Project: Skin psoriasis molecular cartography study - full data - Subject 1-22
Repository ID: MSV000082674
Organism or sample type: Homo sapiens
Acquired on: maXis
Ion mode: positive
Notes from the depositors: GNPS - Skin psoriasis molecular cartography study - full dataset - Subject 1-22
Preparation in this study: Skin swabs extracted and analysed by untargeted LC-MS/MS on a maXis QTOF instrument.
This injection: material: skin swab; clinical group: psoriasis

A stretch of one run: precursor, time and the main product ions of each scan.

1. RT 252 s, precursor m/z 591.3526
140.055  12, 157.086  11, 171.026  13, 205.091  16, 216.084  17, 233.133  10, 235.014  9, 249.104  9, 278.190  100, 279.192  49, 287.165  11, 301.057  14, 303.966  9, 306.161  13, 312.917  12, 318.099  10, 355.210  11, 411.051  17, 413.072  11, 459.243  9, 475.212  9, 531.114  11

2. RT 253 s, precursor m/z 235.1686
86.097  100, 87.105  44, 149.943  33, 191.933  25, 194.138  29, 199.070  29, 203.031  23

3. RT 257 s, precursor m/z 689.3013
167.108  8, 253.143  7, 275.000  4, 278.101  5, 323.129  4, 341.110  4, 343.059  4, 368.125  3, 385.155  5, 411.119  4, 440.284  5, 456.114  5, 490.268  3, 515.087  4, 527.202  6, 561.212  4, 587.135  5, 622.000  3, 626.024  4, 652.305  5, 653.162  3, 689.297  100

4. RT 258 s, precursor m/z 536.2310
137.062  18, 151.010  18, 163.074  12, 167.079  10, 177.054  12, 222.113  30, 238.951  13, 264.122  12, 299.207  12, 302.001  8, 307.196  10, 320.268  16, 354.173  9, 359.029  9, 387.227  10, 400.181  12, 419.219  7, 449.273  6, 458.063  8, 481.014  6, 501.128  13, 536.226  100

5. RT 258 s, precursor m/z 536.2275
133.089  14, 137.059  28, 180.095  6, 184.070  11, 193.083  8, 233.079  9, 249.105  9, 265.087  5, 285.107  9, 300.058  6, 339.157  8, 347.138  9, 353.210  11, 354.173  9, 359.172  8, 370.196  6, 400.178  13, 419.291  8, 490.234  6, 533.305  9, 534.277  6, 536.232  100

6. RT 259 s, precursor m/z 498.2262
129.101  8, 133.085  18, 177.109  22, 201.115  8, 201.158  8, 222.145  9, 251.066  9, 252.084  9, 290.295  8, 293.132  10, 309.185  8, 359.184  11, 415.235  8, 416.217  16, 435.211  8, 455.198  8, 457.203  100, 458.200  34, 459.199  13, 459.288  7, 475.210  36, 476.218  14

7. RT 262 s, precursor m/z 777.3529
133.087  2, 193.092  2, 215.976  3, 248.046  3, 271.093  3, 297.931  3, 303.047  3, 309.080  2, 383.250  3, 385.115  5, 385.225  2, 399.153  5, 416.141  3, 429.965  4, 469.968  3, 476.836  4, 490.235  2, 548.198  3, 579.965  2, 693.988  12, 737.036  3, 777.347  100

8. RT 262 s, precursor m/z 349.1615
135.119  21, 199.119  20, 236.954  13, 247.130  15, 289.177  13, 299.078  11, 304.163  7, 309.075  18, 317.972  15, 332.095  9, 345.228  17, 347.176  7, 347.277  7, 349.161  100

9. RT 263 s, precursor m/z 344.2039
135.117  18, 173.103  15, 193.084  100, 238.113  17, 242.965  9, 283.255  14, 305.253  11, 307.180  17, 328.997  20

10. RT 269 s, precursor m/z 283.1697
107.048  100, 108.048  13, 133.064  11, 137.058  11, 147.077  24, 161.094  4, 185.032  16, 189.125  13, 189.149  6, 190.944  3, 224.815  12, 238.150  17, 240.186  13, 244.171  15, 248.255  14, 269.093  20, 283.167  77

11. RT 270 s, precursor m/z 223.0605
125.962  6, 146.007  6, 162.931  4, 169.115  7, 173.086  6, 176.981  5, 207.037  11, 209.006  6, 213.003  6, 216.969  4, 219.091  8, 223.062  100

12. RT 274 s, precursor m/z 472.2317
102.075  4, 112.112  5, 121.066  4, 125.033  4, 133.083  3, 137.060  27, 158.115  8, 177.111  7, 179.069  3, 187.132  3, 191.073  5, 243.130  4, 248.161  4, 279.083  4, 294.171  7, 331.217  4, 336.183  10, 357.169  4, 363.024  3, 387.009  3, 426.236  4, 472.234  100
